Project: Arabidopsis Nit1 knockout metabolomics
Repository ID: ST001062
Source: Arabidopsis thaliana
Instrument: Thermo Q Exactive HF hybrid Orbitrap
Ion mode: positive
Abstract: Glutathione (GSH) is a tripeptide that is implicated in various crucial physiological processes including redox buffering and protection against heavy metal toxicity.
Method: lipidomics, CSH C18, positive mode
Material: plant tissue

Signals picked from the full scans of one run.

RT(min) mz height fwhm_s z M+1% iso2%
3.55 413.267 2.1e6 2 1 25 -
3.55 325.221 6.8e5 5 - - -
3.55 728.487 5.4e5 4 - - -
3.55 758.498 4.9e5 2 - - -
3.55 780.481 4.4e5 3 1 49 -
3.55 131.163 1.2e6 17 - - -
3.55 884.602 1.2e6 3 1 55 -
3.55 479.374 7.5e5 2 1 38 -
3.55 856.607 5.7e5 2 1 50 -
3.55 569.458 3.9e5 2 - - -
3.55 146.064 3.2e5 6 - - -
3.56 163.133 1.8e6 63 - - -
3.56 187.624 1.4e6 2 - - -
3.56 187.629 9.1e5 2 - - -
3.56 770.533 8.9e5 2 1 65 -
3.56 409.379 8.3e5 2 - - -
3.56 187.874 6.3e5 2 - - -
3.56 187.880 4.1e5 2 - - -
3.56 209.081 3.7e5 3 - - -
3.56 421.311 3.5e5 2 - - -
3.57 772.550 1.3e6 3 1 42 -
3.57 441.797 4.2e5 2 2 34 -
3.57 882.586 3.5e5 2 1 72 -
3.57 231.642 2.9e6 2 2 17 -
3.57 954.616 2.7e6 3 1 56 19
3.57 335.258 2.7e6 2 1 21 -
3.57 307.227 2.1e6 2 1 18 -
3.57 231.649 1.9e6 2 - - -
3.57 231.893 1.6e6 2 - - -
3.57 567.442 1.5e6 2 1 40 -
3.57 953.596 1.2e6 2 - - -
3.57 231.900 1.0e6 2 - - -
3.57 747.504 8.8e5 2 1 46 -
3.57 232.881 6.6e5 3 - - -
3.57 159.011 6.4e5 22 - - -
3.57 729.493 5.5e5 4 - - -
3.57 232.888 4.1e5 3 - - -
3.57 685.443 3.9e5 1 - - -
3.57 909.558 3.3e5 2 - - -
3.57 820.551 3.3e5 2 - - -
3.58 947.514 1.3e6 3 1 66 22
3.58 828.539 8.8e5 2 1 35 -
3.58 782.534 7.3e5 3 - - -
3.58 840.543 4.9e5 2 - - -
3.58 817.543 3.9e5 2 - - -
3.58 233.132 3.8e5 3 - - -
3.59 364.358 1.6e6 2 1 27 -
3.59 408.774 7.2e5 3 2 38 -
3.59 788.546 6.5e5 3 1 59 -
3.59 494.385 4.6e5 3 - - -
3.60 216.095 7.5e5 17 - - -
3.60 700.493 4.3e5 2 - - -
3.60 812.505 1.4e6 2 - - -
3.60 975.568 3.2e5 2 - - -
3.61 794.534 6.9e5 3 - - -
3.61 473.319 6.0e5 2 1 36 -
3.61 233.112 5.0e5 16 - - -
3.61 259.148 3.2e5 10 - - -
3.62 597.414 3.0e6 2 1 34 8
3.62 592.458 1.3e6 2 1 39 -
3.62 395.368 1.2e6 2 1 31 -
3.62 776.523 5.0e5 2 - - -
3.63 789.469 4.0e6 2 1 48 12
3.63 842.556 1.1e6 4 1 48 15
3.63 845.504 9.7e5 2 1 53 -
3.63 811.455 9.4e5 3 - - -
3.63 567.421 9.2e5 2 - - -
3.63 796.547 8.8e5 2 1 48 -
3.63 840.544 7.0e5 3 1 45 -
3.63 443.350 5.7e5 2 1 31 -
3.63 1171.836 5.4e5 2 1 75 -
3.63 188.055 5.4e5 34 - - -
3.63 812.544 5.1e5 2 - - -
3.63 385.347 5.0e5 2 1 25 -
3.63 756.555 5.0e5 2 1 40 -
3.63 463.379 4.7e5 2 - - -
3.63 814.560 3.7e5 4 1 42 -
3.63 436.343 2.8e6 15 1 29 5
3.63 694.503 9.0e5 2 1 36 -
3.63 816.540 7.7e5 3 1 59 -
3.64 708.461 2.6e6 3 1 41 12
3.64 806.508 1.8e6 3 1 48 11
3.64 730.443 4.6e5 3 1 56 -
3.64 533.384 4.4e5 2 - - -
3.65 420.774 6.4e5 3 2 47 -
3.65 770.488 4.0e5 3 1 37 -
3.65 413.267 1.9e6 6 1 26 -
3.65 790.553 1.0e6 3 1 36 16
3.65 708.542 4.2e5 2 - - -
3.66 301.141 3.3e6 6 1 18 -
3.66 545.457 2.4e6 2 1 41 -
3.66 827.469 1.4e6 2 1 43 -
3.66 680.511 1.2e6 2 1 44 -
3.66 805.488 8.6e5 2 - - -
3.66 583.437 6.5e5 3 1 27 -
3.66 804.540 5.7e5 2 1 47 -
3.66 849.452 5.5e5 2 - - -
3.66 685.466 4.7e5 2 - - -
3.66 783.445 3.4e5 3 - - -
3.67 822.514 1.7e6 2 1 45 -
3.67 131.163 1.1e6 2 - - -
3.67 794.532 1.1e6 3 1 49 -
3.67 460.400 6.4e5 4 - - -
3.67 955.593 5.5e5 3 1 70 -
3.67 129.102 4.0e5 17 - - -
3.68 360.324 4.1e6 2 1 23 -
3.68 675.677 3.4e6 2 1 46 11
3.68 832.526 2.5e6 3 1 54 15
3.68 950.637 2.4e6 2 1 62 15
3.68 383.400 1.6e6 3 1 25 -
3.68 776.524 1.2e6 3 1 79 -
3.68 455.350 1.1e6 2 1 33 -
3.68 688.493 9.9e5 3 1 42 -
3.68 837.481 6.5e5 2 1 57 -
3.68 476.330 5.8e5 2 1 32 -
3.68 479.374 3.6e5 2 - - -
3.68 398.375 3.5e5 2 - - -
3.68 859.463 3.3e5 3 1 49 -
3.68 381.299 3.2e5 4 - - -
3.68 571.473 1.4e6 3 1 36 -
3.68 848.530 1.3e6 3 1 52 -
3.68 571.437 1.3e6 2 1 36 -
3.68 874.558 1.1e6 3 1 62 14
3.68 788.542 8.9e5 4 1 36 -
3.68 853.486 7.1e5 3 1 56 -
3.68 771.446 4.6e5 2 - - -
3.68 382.380 4.5e5 2 - - -
3.68 459.303 3.3e5 2 - - -
3.68 800.544 3.2e5 3 1 39 -
3.69 214.102 1.1e6 9 - - -
3.69 796.547 1.1e6 2 1 33 -
3.69 187.058 6.0e5 34 - - -
3.69 214.074 5.4e5 21 - - -
3.69 845.503 4.7e5 3 - - -
3.69 831.502 4.3e5 3 - - -
3.70 589.483 4.0e6 2 1 45 9
3.70 786.573 2.6e6 2 1 51 12
3.70 957.556 2.6e6 2 1 53 18
3.70 850.597 2.4e6 3 1 62 18
3.70 798.566 1.6e6 6 1 45 -
3.70 952.599 1.2e6 2 1 56 -
3.70 425.802 1.0e6 4 2 53 -
3.70 156.113 9.2e5 22 1 8 -
3.70 789.510 8.2e5 2 1 44 -
3.70 607.494 5.7e5 2 1 34 -
3.70 769.545 4.8e5 2 - - -
3.70 337.274 3.8e5 2 - - -
3.70 754.500 3.5e5 2 - - -
3.70 890.589 3.4e5 3 1 54 -
3.71 758.498 2.2e6 4 1 43 16
3.71 714.508 1.6e6 3 1 41 -
3.71 569.457 1.3e6 3 1 39 -
3.71 805.460 1.3e6 3 1 42 -
3.71 787.500 1.2e6 2 1 45 -
3.71 763.454 9.7e5 4 1 44 -
3.71 800.581 9.6e5 5 1 48 -
3.71 782.539 7.1e5 3 1 42 -
3.71 435.348 7.1e5 2 - - -
3.71 806.559 4.8e5 2 - - -
3.71 741.472 4.7e5 3 1 50 -
3.71 814.603 4.5e5 3 1 47 -
3.71 824.580 3.9e5 3 1 54 -
3.71 801.459 3.4e5 6 - - -
3.71 786.505 8.3e5 2 - - -
3.71 793.487 6.2e5 3 1 58 -
3.71 214.034 3.3e5 11 - - -
3.72 702.215 1.2e6 2 1 65 51
3.73 324.217 3.9e6 16 1 21 -
3.73 474.431 1.2e6 2 1 30 -
3.73 885.478 9.4e5 2 1 37 -
3.73 130.065 7.5e5 3 - - -
3.73 599.468 4.1e5 2 1 43 -
3.73 505.401 4.1e5 3 - - -
3.74 940.601 4.0e6 2 1 58 14
3.74 863.496 2.5e6 3 1 57 16
3.74 784.550 1.3e6 5 1 48 -
3.74 886.572 3.6e5 2 - - -
3.75 730.503 2.2e6 2 1 43 11
3.75 403.300 1.3e6 3 1 27 -
3.75 790.550 8.1e5 3 1 53 -
3.75 583.437 6.4e5 2 1 38 57
3.75 479.393 4.9e5 5 - - -
3.75 902.580 4.5e5 2 1 50 -
3.75 801.583 3.9e5 2 - - -
3.75 810.565 3.3e5 7 1 52 -
3.76 879.501 2.9e6 2 1 51 12
3.76 236.168 2.1e6 27 - - -
3.76 567.421 1.5e6 3 - - -
3.76 366.264 9.1e5 17 - - -
3.76 533.415 6.8e5 4 - - -
3.76 137.854 6.3e5 2 - - -
3.76 209.081 5.6e5 6 - - -
3.76 459.363 5.1e5 2 - - -
3.76 816.539 5.1e5 4 1 66 -
3.76 901.482 5.0e5 2 1 43 30
3.76 684.431 4.4e5 4 1 55 -
3.76 778.502 4.4e5 2 - - -
3.76 137.857 4.0e5 2 - - -
3.76 191.071 4.0e5 7 - - -
3.76 307.242 3.9e5 3 - - -
3.76 345.258 3.5e5 2 1 21 -
3.77 767.471 3.8e6 4 - - -
3.77 772.550 3.0e6 3 1 56 -
3.77 726.508 2.0e6 3 1 40 8
3.77 387.347 1.3e6 2 1 19 -
3.77 613.427 1.2e6 4 1 41 7
3.77 776.581 9.1e5 2 1 40 -
3.77 389.135 7.5e5 3 - - -
3.77 646.445 5.4e5 3 1 47 -
3.77 389.755 4.5e5 2 2 42 -
3.77 247.167 4.4e5 34 - - -
3.77 667.432 3.2e5 2 1 62 -
3.77 306.279 3.3e6 2 1 20 -
3.77 409.329 2.1e6 2 1 24 -
3.77 404.374 1.6e6 2 1 23 -
3.77 808.550 1.4e6 4 1 48 -
3.77 785.585 1.3e6 2 1 51 12
3.77 832.607 7.5e5 2 1 53 -
3.77 404.778 7.2e5 4 2 52 -
3.77 784.514 7.1e5 2 - - -
3.77 860.601 3.9e5 4 1 69 -
3.78 776.523 1.5e6 4 1 43 25
3.78 722.513 1.3e6 2 1 42 -
3.78 757.551 1.3e6 2 1 36 -
3.78 431.352 6.9e5 3 1 34 -
3.78 595.473 4.1e5 3 1 40 -
3.78 408.773 3.5e5 4 - - -
3.79 383.368 2.6e6 3 1 31 -
3.79 580.458 2.6e6 3 1 36 6
3.79 559.437 1.2e6 2 1 35 -
3.79 820.522 5.6e5 2 - - -
3.79 160.023 4.4e5 17 - - -
3.79 585.412 2.4e6 3 1 39 10
3.79 766.548 1.1e6 3 1 47 -
3.79 734.499 9.6e5 2 1 42 -
3.79 796.550 7.4e5 2 1 48 -
3.79 759.445 7.2e5 2 1 36 -
3.79 1147.838 5.3e5 2 1 63 -
3.79 784.484 4.7e5 3 1 48 -
3.80 545.457 7.7e5 3 1 34 -
3.80 957.557 7.2e5 3 - - -
3.80 200.074 6.6e5 34 - - -
3.80 506.422 6.0e5 7 - - -
3.80 739.457 4.6e5 3 - - -
3.80 228.105 4.5e5 34 - - -
3.81 259.148 3.7e5 4 - - -
3.81 724.492 3.2e5 3 - - -
3.82 722.477 4.7e5 2 1 57 -
3.82 795.503 4.3e5 2 - - -
3.82 765.470 4.1e5 3 - - -
3.82 302.145 4.1e5 3 - - -
3.82 464.374 1.5e6 7 1 29 -
3.82 760.513 1.3e6 3 1 52 -
3.82 782.498 1.1e6 3 1 49 -
3.82 441.298 1.1e6 3 1 32 -
3.82 632.395 4.5e5 2 1 44 -
3.83 188.127 1.2e6 3 - - -
3.83 571.473 9.7e5 3 1 52 -
3.83 884.557 9.6e5 2 1 58 -
3.83 188.133 7.9e5 2 - - -
3.83 188.378 5.4e5 2 - - -
3.83 804.539 4.1e5 3 1 50 -
3.83 188.384 3.6e5 2 - - -
3.84 956.632 9.0e5 2 - - -
3.84 949.530 5.5e5 2 1 68 -
3.84 1004.549 3.6e5 2 - - -
3.84 233.385 3.3e5 2 - - -
3.84 141.001 3.5e6 16 - - -
3.84 159.031 7.4e5 18 - - -
3.84 809.559 5.9e5 2 - - -
3.85 710.478 6.6e5 3 - - -
3.85 232.146 4.9e5 2 - - -
3.85 954.616 3.2e5 2 - - -
3.86 818.556 2.6e6 2 - - -
3.86 835.609 1.2e6 4 - - -
3.87 730.501 3.9e6 4 - - -
3.87 305.211 2.2e6 3 - - -
3.87 128.062 1.4e6 3 - - -
3.88 146.364 3.6e6 3 - - -
3.88 233.190 3.6e6 3 - - -
3.88 333.243 2.8e6 3 - - -
3.88 461.326 2.6e6 2 - - -
3.88 215.180 2.1e6 2 - - -
3.88 469.280 2.0e6 3 - - -
3.88 353.269 2.0e6 3 - - -
3.88 146.614 2.0e6 3 - - -
3.88 515.374 1.9e6 3 - - -
3.88 261.221 1.8e6 2 - - -
3.89 475.342 3.0e6 2 - - -
3.89 304.208 2.8e6 2 - - -
3.89 146.611 1.9e6 3 - - -
3.90 597.488 3.5e6 2 - - -
3.90 337.274 3.1e6 3 - - -
3.92 195.133 2.7e6 3 - - -
3.92 184.074 2.6e6 3 - - -
3.92 778.139 2.4e6 3 - - -
3.93 153.372 6.8e5 2 - - -
3.94 238.908 3.7e6 3 - - -
3.94 775.537 2.2e6 3 1 77 -
3.94 937.589 1.7e6 2 - - -
3.95 710.477 3.3e6 3 1 35 -
3.95 153.368 8.6e5 2 - - -
3.96 982.646 2.8e6 3 1 54 -
3.96 304.215 1.1e6 2 - - -
3.96 870.541 1.0e6 2 - - -
3.96 630.510 1.0e6 4 - - -
3.96 215.088 6.5e5 2 - - -
3.96 774.565 3.9e5 6 - - -
3.97 752.532 1.6e6 2 1 48 -
3.97 419.295 8.3e5 2 - - -
3.97 208.638 7.7e5 2 - - -
3.97 208.882 6.8e5 2 - - -
3.97 591.499 6.5e5 2 - - -
3.97 208.888 4.2e5 2 - - -
3.98 792.526 9.2e5 2 - - -
3.98 462.395 2.0e6 2 1 48 -
3.98 445.368 1.3e6 3 - - -
3.99 594.474 4.1e6 3 - - -
3.99 397.383 4.1e6 3 1 31 -
3.99 142.869 3.1e6 3 - - -
3.99 190.376 2.7e6 3 - - -
3.99 311.259 1.9e6 3 - - -
3.99 415.225 1.8e6 3 - - -
3.99 190.381 1.8e6 3 - - -
3.99 143.116 1.8e6 3 - - -
3.99 830.593 1.7e6 3 1 62 -
3.99 465.261 1.7e6 3 - - -
3.99 143.120 1.1e6 3 - - -
3.99 185.874 9.8e5 2 - - -
3.99 447.251 9.3e5 2 - - -
3.99 786.784 7.4e5 3 - - -
3.99 190.626 7.1e5 3 - - -
3.99 844.608 6.7e5 3 - - -
3.99 391.225 6.3e5 2 - - -
3.99 186.119 6.1e5 3 - - -
3.99 555.151 5.9e5 2 - - -
3.99 420.320 4.4e5 4 - - -
3.99 760.903 4.4e5 3 - - -
3.99 808.550 4.2e5 7 - - -
3.99 190.631 3.5e5 3 - - -
3.99 279.168 3.2e5 3 - - -
4.00 185.868 1.5e6 3 - - -
4.00 304.208 1.0e6 4 - - -
4.00 489.262 7.2e5 2 - - -
4.00 507.273 6.7e5 2 - - -
4.00 725.476 1.2e6 3 - - -
4.00 433.332 1.0e6 7 - - -
4.00 232.120 9.2e5 5 - - -
4.00 279.152 3.3e5 2 - - -
4.00 186.124 3.2e5 3 - - -
4.01 787.524 1.7e6 5 - - -
4.02 424.794 2.9e6 3 2 45 -
4.02 429.373 1.0e6 2 - - -
4.02 131.163 9.1e5 4 - - -
4.02 366.374 2.5e6 2 1 29 -
4.02 341.306 4.8e5 5 - - -
4.02 923.519 4.2e5 2 - - -
4.02 212.633 4.0e5 3 - - -
4.02 901.550 3.8e5 2 - - -
4.02 195.158 3.5e5 9 - - -
4.02 143.373 3.3e5 3 - - -
4.03 184.120 2.2e6 2 - - -
4.03 791.550 1.5e6 5 - - -
4.03 184.125 1.3e6 2 - - -
4.03 1079.596 9.7e5 2 - - -
4.03 184.371 9.0e5 2 - - -
4.03 413.378 8.4e5 2 - - -
4.03 885.553 6.4e5 2 - - -
4.03 184.376 5.8e5 2 - - -
4.03 596.477 4.9e5 2 - - -
4.03 143.369 4.1e5 5 - - -
4.04 784.550 4.0e6 2 1 55 12
4.04 876.561 3.5e6 3 1 51 20
4.04 750.508 2.5e6 2 1 46 -
4.04 907.523 2.1e6 3 1 78 37
4.04 392.779 1.5e6 3 2 34 -
4.04 942.616 1.4e6 2 1 58 -
4.04 816.540 1.2e6 2 1 58 -
4.04 772.549 9.2e5 2 1 40 -
4.04 806.541 8.5e5 3 1 47 -
4.04 583.415 4.8e5 6 - - -
4.04 230.141 3.6e5 7 - - -
4.05 860.558 4.1e6 3 1 53 19
4.05 765.472 3.4e6 6 1 46 13
4.05 599.504 2.9e6 4 1 47 6
4.05 758.472 1.0e6 2 1 23 -
4.05 855.500 9.3e5 4 1 48 -
4.05 802.596 6.3e5 2 - - -
4.05 338.342 5.5e5 7 - - -
4.05 602.479 5.1e5 10 1 47 -
4.05 236.168 1.6e6 10 - - -
4.05 859.534 1.1e6 3 - - -
4.05 182.128 4.5e5 2 - - -
4.05 209.081 4.3e5 7 - - -
4.05 947.572 4.1e5 2 - - -
4.05 182.133 3.3e5 2 - - -
4.06 540.235 7.8e5 3 1 32 -
4.06 350.255 5.8e5 10 - - -
4.07 820.551 4.0e6 4 1 49 -
4.07 959.572 2.2e6 6 - - -
